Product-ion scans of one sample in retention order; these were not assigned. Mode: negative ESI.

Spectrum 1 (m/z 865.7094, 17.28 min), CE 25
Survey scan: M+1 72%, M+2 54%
peak_mz | Relative intensity
:-: | :-:
86.2406 | 686
95.1871 | 618
104.4814 | 677
131.3528 | 639
149.1818 | 698
194.2535 | 798
491.1371 | 999
787.0314 | 767

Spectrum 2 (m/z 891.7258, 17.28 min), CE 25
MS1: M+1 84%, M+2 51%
peak_mz | Relative intensity
:-: | :-:
88.4775 | 787
88.6667 | 754
93.7670 | 886
185.5894 | 783
189.2967 | 791
212.5702 | 997
246.4126 | 833
360.8490 | 999

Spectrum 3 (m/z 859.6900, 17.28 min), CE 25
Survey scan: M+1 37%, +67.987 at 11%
peak_mz | Relative intensity
:-: | :-:
111.1418 | 124
168.0430 | 222
184.8489 | 128
185.1001 | 136
218.1234 | 163
221.0791 | 124
332.6658 | 151
799.6713 | 999

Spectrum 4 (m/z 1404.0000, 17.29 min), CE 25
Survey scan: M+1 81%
peak_mz | Relative intensity
:-: | :-:
78.0098 | 57
78.9582 | 351
152.9958 | 529
235.8781 | 90
253.2180 | 61
255.2336 | 999
281.2494 | 672
391.2258 | 489
409.2382 | 191
417.2440 | 131
673.4849 | 413
1282.5239 | 75
1305.7534 | 74
1404.0051 | 235

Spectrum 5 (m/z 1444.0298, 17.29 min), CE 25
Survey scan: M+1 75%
peak_mz | Relative intensity
:-: | :-:
78.9580 | 275
98.9372 | 134
152.9955 | 518
226.8465 | 145
242.9810 | 140
252.9722 | 154
255.2333 | 259
269.2481 | 184
281.2481 | 999
388.0074 | 148
581.3390 | 165
592.4573 | 167
650.0930 | 165
740.5999 | 173

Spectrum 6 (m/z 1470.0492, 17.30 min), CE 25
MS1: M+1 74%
peak_mz | Relative intensity
:-: | :-:
78.9578 | 199
128.9508 | 159
152.9958 | 469
171.0481 | 163
281.2489 | 999
417.2411 | 192
490.2762 | 166
798.6005 | 196
1180.8357 | 186

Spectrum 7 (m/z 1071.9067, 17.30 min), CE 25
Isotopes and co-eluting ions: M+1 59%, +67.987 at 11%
peak_mz | Relative intensity
:-: | :-:
102.9041 | 269
129.1034 | 277
129.8647 | 317
175.1126 | 317
191.9239 | 295
255.2341 | 445
1011.8822 | 999

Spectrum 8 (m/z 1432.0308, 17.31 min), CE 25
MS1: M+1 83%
peak_mz | Relative intensity
:-: | :-:
78.9582 | 459
152.9955 | 812
168.9404 | 49
255.2337 | 999
256.2378 | 54
281.2494 | 928
282.2529 | 86
283.2652 | 792
301.9534 | 76
391.2277 | 380
409.2370 | 158
417.2445 | 192
419.2581 | 338
435.2484 | 50
437.2672 | 73
488.3144 | 52
673.4853 | 347
674.7130 | 57
701.5144 | 284
743.7783 | 52
837.5176 | 57
1432.0198 | 262

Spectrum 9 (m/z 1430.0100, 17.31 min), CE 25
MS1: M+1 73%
peak_mz | Relative intensity
:-: | :-:
78.9582 | 300
92.9722 | 36
110.1519 | 41
140.8289 | 39
152.9959 | 418
197.0684 | 43
252.8725 | 42
253.2183 | 150
254.2214 | 57
255.2338 | 309
281.2498 | 999
282.2538 | 116
283.2650 | 98
391.2288 | 73
417.2422 | 210
435.2531 | 78
546.3465 | 43
671.4638 | 50
673.4807 | 132
699.4995 | 158
834.3787 | 42
923.1841 | 45

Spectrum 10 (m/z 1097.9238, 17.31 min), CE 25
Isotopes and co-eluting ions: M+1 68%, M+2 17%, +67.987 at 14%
peak_mz | Relative intensity
:-: | :-:
77.9762 | 176
216.0436 | 172
255.2341 | 206
281.2498 | 295
283.2658 | 278
475.2114 | 210
660.7325 | 199
753.6293 | 264
755.6481 | 417
757.7286 | 177
1037.9039 | 999

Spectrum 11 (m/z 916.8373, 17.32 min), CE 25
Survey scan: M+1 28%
peak_mz | Relative intensity
:-: | :-:
213.2121 | 878
243.2862 | 859
634.9686 | 936
643.0825 | 999

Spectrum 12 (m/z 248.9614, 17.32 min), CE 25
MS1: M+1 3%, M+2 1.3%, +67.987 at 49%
peak_mz | Relative intensity
:-: | :-:
112.9849 | 999

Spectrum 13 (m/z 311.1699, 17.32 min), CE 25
peak_mz | Relative intensity
:-: | :-:
146.9608 | 75
174.9559 | 999
215.0919 | 29
242.9436 | 39
311.1696 | 656

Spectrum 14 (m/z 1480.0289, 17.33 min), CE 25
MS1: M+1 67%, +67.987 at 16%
peak_mz | Relative intensity
:-: | :-:
242.2386 | 157
281.2496 | 999
283.2651 | 238
417.2406 | 147
857.4695 | 240
1390.3337 | 134
1480.0171 | 361

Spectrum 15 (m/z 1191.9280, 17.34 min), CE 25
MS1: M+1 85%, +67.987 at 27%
peak_mz | Relative intensity
:-: | :-:
112.9850 | 999
119.0123 | 49
157.0126 | 63
217.7939 | 64
269.7880 | 57
287.8993 | 52
406.0699 | 63
683.9015 | 60
1125.4161 | 59

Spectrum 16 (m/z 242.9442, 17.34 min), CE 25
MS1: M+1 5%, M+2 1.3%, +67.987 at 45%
peak_mz | Relative intensity
:-: | :-:
146.9608 | 263
174.9559 | 999

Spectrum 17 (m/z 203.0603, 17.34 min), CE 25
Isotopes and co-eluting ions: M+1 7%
peak_mz | Relative intensity
:-: | :-:
101.0438 | 21
114.9380 | 198
115.9195 | 23
116.9280 | 24
116.9388 | 27
118.9656 | 103
151.0514 | 21
156.9991 | 64
158.8928 | 22
158.9975 | 54
160.8923 | 105
161.0130 | 999
175.0644 | 21
203.0602 | 257

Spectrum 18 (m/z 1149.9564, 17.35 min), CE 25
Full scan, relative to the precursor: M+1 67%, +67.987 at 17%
peak_mz | Relative intensity
:-: | :-:
78.9590 | 356
168.0439 | 378
196.9292 | 247
281.2485 | 238
309.2820 | 842
312.1622 | 206
427.9070 | 231
779.6485 | 582
1089.9283 | 999
1147.7506 | 285

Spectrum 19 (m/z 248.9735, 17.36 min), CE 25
peak_mz | Relative intensity
:-: | :-:
112.9849 | 999
180.9731 | 22
248.9740 | 899

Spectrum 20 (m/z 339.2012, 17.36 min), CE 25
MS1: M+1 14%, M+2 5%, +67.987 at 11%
peak_mz | Relative intensity
:-: | :-:
112.9849 | 25
134.9760 | 29
203.9355 | 23
339.2010 | 999

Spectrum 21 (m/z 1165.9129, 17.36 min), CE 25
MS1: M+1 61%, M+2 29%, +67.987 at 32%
peak_mz | Relative intensity
:-: | :-:
112.9850 | 999
677.7060 | 52
900.6681 | 43
1037.9116 | 62

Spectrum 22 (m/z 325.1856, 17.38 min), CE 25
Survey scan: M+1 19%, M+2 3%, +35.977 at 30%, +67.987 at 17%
peak_mz | Relative intensity
:-: | :-:
95.1382 | 17
110.3092 | 16
134.2407 | 16
184.2032 | 13
189.0080 | 58
217.4126 | 27
325.1852 | 999

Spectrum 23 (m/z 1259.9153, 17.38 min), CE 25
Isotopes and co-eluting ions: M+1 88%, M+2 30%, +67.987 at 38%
peak_mz | Relative intensity
:-: | :-:
112.9849 | 999
164.8339 | 93
227.9390 | 64
809.3467 | 68
1193.3793 | 72

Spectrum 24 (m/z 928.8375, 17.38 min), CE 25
peak_mz | Relative intensity
:-: | :-:
113.5873 | 651
164.7040 | 656
228.8269 | 841
281.2495 | 999
417.6515 | 843

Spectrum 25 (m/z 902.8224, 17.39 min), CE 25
peak_mz | Relative intensity
:-: | :-:
88.8755 | 903
91.0571 | 876
135.1581 | 858
219.0905 | 999
276.0857 | 923

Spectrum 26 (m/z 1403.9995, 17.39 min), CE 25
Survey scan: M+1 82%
peak_mz | Relative intensity
:-: | :-:
78.9582 | 301
152.9958 | 473
255.2337 | 999
281.2498 | 548
356.1944 | 79
391.2278 | 263
409.2388 | 148
673.4830 | 359
898.7697 | 96
1028.9779 | 83
1404.0024 | 185

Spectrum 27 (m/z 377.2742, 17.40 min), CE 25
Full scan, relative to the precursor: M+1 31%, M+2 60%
peak_mz | Relative intensity
:-: | :-:
104.9531 | 999
117.6252 | 676
159.3043 | 637
272.1475 | 701

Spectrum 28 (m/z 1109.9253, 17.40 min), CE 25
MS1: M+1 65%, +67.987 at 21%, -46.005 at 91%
peak_mz | Relative intensity
:-: | :-:
77.9590 | 576
168.0422 | 701
181.9808 | 556
208.2420 | 485
214.8609 | 857
240.2067 | 516
369.4500 | 545
432.3257 | 561
1049.9039 | 999
1068.6079 | 538

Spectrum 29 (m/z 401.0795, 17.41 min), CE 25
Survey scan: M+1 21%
peak_mz | Relative intensity
:-: | :-:
112.9850 | 733
230.2692 | 204
259.8463 | 184
301.9032 | 300
313.1006 | 424
331.1103 | 999
357.0887 | 504

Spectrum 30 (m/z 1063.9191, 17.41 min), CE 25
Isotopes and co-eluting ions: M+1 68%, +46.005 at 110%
peak_mz | Relative intensity
:-: | :-:
78.9582 | 298
168.0429 | 665
217.8043 | 54
281.2503 | 329
283.2655 | 807
309.2800 | 85
753.6321 | 71
779.6467 | 797
781.6608 | 362
797.6633 | 43
1063.9211 | 999

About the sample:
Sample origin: Homo sapiens
Acquired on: ABI Sciex 6600 TripleTOF
Material: Cultured cells
Genotype: circLARP2 knockout
Strain: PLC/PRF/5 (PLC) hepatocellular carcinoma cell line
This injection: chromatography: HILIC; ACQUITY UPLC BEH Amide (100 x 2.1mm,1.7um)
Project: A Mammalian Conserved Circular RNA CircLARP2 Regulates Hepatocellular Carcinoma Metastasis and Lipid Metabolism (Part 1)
